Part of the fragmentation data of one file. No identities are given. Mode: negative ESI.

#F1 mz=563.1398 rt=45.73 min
{269.0575, 100.00}
{431.1729, 17.72}
{311.0904, 3.50}
{443.1851, 3.49}

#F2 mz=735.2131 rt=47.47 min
{563.2617, 100.00}
{545.2541, 28.69}
{269.0579, 14.28}
{717.2676, 12.44}
{657.3052, 4.82}
{465.2817, 3.51}
{675.2786, 3.02}

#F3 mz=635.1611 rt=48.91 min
{299.1293, 100.00}
{284.0818, 19.57}
{593.2654, 15.80}
{575.2787, 7.72}
{341.1251, 6.25}
{473.1919, 3.37}

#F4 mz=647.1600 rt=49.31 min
{587.2635, 100.00}
{605.2805, 36.89}

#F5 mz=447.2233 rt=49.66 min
{315.2670, 100.00}
{160.9743, 31.79}

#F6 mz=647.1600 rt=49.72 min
{605.2266, 100.00}
{587.2786, 80.91}
{629.2681, 5.17}

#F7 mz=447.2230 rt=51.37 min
{315.1172, 100.00}
{160.9987, 46.83}
{233.1201, 6.29}
{142.9486, 5.05}
{293.1266, 4.84}
{159.0182, 4.79}
{279.3198, 4.70}
{148.9384, 3.88}

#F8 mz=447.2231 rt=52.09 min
{315.2399, 100.00}
{148.9619, 33.89}
{279.1765, 22.22}
{160.9990, 18.54}
{131.0510, 16.03}
{191.0552, 12.37}
{178.9804, 10.91}
{243.1896, 10.18}
{293.2022, 9.30}
{339.1193, 7.26}
{143.0331, 6.32}
{233.1268, 5.23}
{220.8976, 4.43}
{429.5112, 4.02}

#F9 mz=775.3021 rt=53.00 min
{731.3867, 100.00}

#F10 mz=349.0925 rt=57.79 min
{200.9995, 100.00}

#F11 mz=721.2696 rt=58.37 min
{577.4193, 100.00}
{619.3063, 45.41}
{659.3674, 10.53}

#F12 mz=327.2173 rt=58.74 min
{171.1259, 100.00}
{291.2708, 33.06}
{229.1287, 23.10}
{309.3363, 21.11}
{201.1719, 16.39}
{239.1977, 11.66}
{211.1915, 10.09}
{221.1683, 9.38}
{273.1312, 5.53}

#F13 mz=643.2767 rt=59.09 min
{611.3162, 100.00}
{567.3343, 31.10}
{520.2330, 25.76}
{525.4055, 13.20}
{444.3951, 11.36}
{402.2513, 11.01}
{488.2806, 9.44}
{610.2556, 8.05}
{448.3751, 6.09}
{570.3666, 4.45}
{508.4869, 3.81}
{566.5272, 3.74}
{507.2966, 3.39}

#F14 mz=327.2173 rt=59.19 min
{229.1366, 100.00}
{291.3029, 64.11}
{211.1100, 58.06}
{171.0372, 36.62}
{309.3440, 26.20}
{221.1786, 20.98}
{239.2231, 17.22}
{209.1608, 14.29}
{183.1173, 10.27}
{193.1771, 5.60}
{155.1651, 4.48}
{273.3329, 4.46}
{185.1637, 4.23}
{165.1229, 4.02}

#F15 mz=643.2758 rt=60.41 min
{612.3173, 100.00}
{611.3361, 70.95}
{568.4306, 13.35}
{567.3221, 8.69}
{520.2864, 7.22}
{521.2784, 5.16}

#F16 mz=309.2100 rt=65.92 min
{229.0503, 100.00}
{291.2572, 12.70}
{239.2740, 6.67}
{171.0676, 3.12}

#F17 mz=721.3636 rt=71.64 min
{675.1946, 100.00}
{397.1877, 12.52}

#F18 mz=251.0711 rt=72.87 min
{208.1218, 100.00}
{223.1051, 75.02}
{224.2329, 61.98}
{207.0899, 53.91}
{209.1253, 41.84}
{222.0016, 32.44}
{206.0833, 23.35}
{210.1169, 17.24}
{179.8074, 12.77}
{174.1651, 11.44}
{149.1604, 9.56}
{193.9877, 6.50}
{181.1552, 6.19}
{193.1458, 4.93}

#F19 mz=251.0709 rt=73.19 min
{208.1515, 100.00}
{207.1477, 92.68}
{223.2035, 84.89}
{148.9198, 38.52}
{206.1455, 18.21}
{235.1608, 14.10}
{153.1137, 13.54}
{173.9508, 12.99}

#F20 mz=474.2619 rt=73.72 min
{277.2849, 100.00}
{278.2657, 21.52}

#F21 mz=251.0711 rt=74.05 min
{207.1243, 100.00}
{223.0713, 56.52}
{222.2281, 35.16}
{209.2560, 26.78}
{208.1723, 21.02}
{165.1576, 11.86}
{132.9893, 10.06}
{220.9973, 9.29}
{234.8902, 9.29}
{194.0222, 8.19}
{232.8527, 8.04}
{170.9544, 7.14}
{231.9434, 6.87}
{145.8852, 6.24}

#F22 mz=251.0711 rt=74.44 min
{251.0676, 100.00}
{223.0567, 15.70}
{207.2410, 8.59}
{208.1480, 6.79}
{222.1665, 5.86}
{209.0270, 4.15}
{224.1200, 3.13}
{193.0855, 2.66}
{233.2141, 2.43}
{221.0538, 2.07}
{206.1416, 1.55}
{149.1826, 1.54}
{179.0538, 1.48}
{205.0031, 1.48}

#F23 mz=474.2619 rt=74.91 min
{277.2805, 100.00}
{278.2714, 17.53}

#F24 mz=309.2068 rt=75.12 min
{291.2516, 100.00}
{171.0558, 14.10}
{201.1894, 5.49}
{273.2761, 4.86}

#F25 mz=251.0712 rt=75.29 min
{207.1171, 100.00}
{223.1951, 90.83}
{207.9951, 79.88}
{222.1247, 52.57}
{233.1146, 46.62}
{209.1364, 37.73}
{206.2382, 22.53}
{193.1368, 21.70}
{163.0316, 17.03}
{179.0990, 13.65}
{204.9743, 10.53}
{203.9799, 8.15}
{144.9138, 7.69}
{196.0298, 7.42}

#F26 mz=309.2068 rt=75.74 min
{291.2438, 100.00}
{197.0587, 9.99}

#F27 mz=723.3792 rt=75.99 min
{677.2314, 100.00}
{397.1144, 11.22}

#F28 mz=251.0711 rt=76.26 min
{206.9643, 100.00}
{223.2023, 78.93}
{233.2419, 59.11}
{222.1286, 26.37}
{209.1999, 20.61}
{224.1954, 18.96}
{208.0672, 15.49}
{161.1211, 14.22}
{146.0902, 7.43}
{236.1186, 6.95}
{177.2250, 6.87}
{122.9103, 6.56}
{189.0947, 5.45}
{91.9786, 4.66}

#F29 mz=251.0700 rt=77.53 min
{251.0680, 100.00}
{233.2624, 54.20}
{223.1780, 21.55}
{207.1823, 15.08}
{221.8938, 6.81}
{235.2533, 6.72}
{160.9668, 5.79}
{231.2130, 5.13}
{209.0686, 4.39}
{229.0806, 3.79}
{208.0853, 2.98}
{163.1489, 2.95}
{113.0131, 2.69}
{148.8809, 2.39}

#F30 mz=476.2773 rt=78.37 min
{279.3037, 100.00}
{280.2857, 12.94}

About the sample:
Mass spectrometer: LTQ-FT
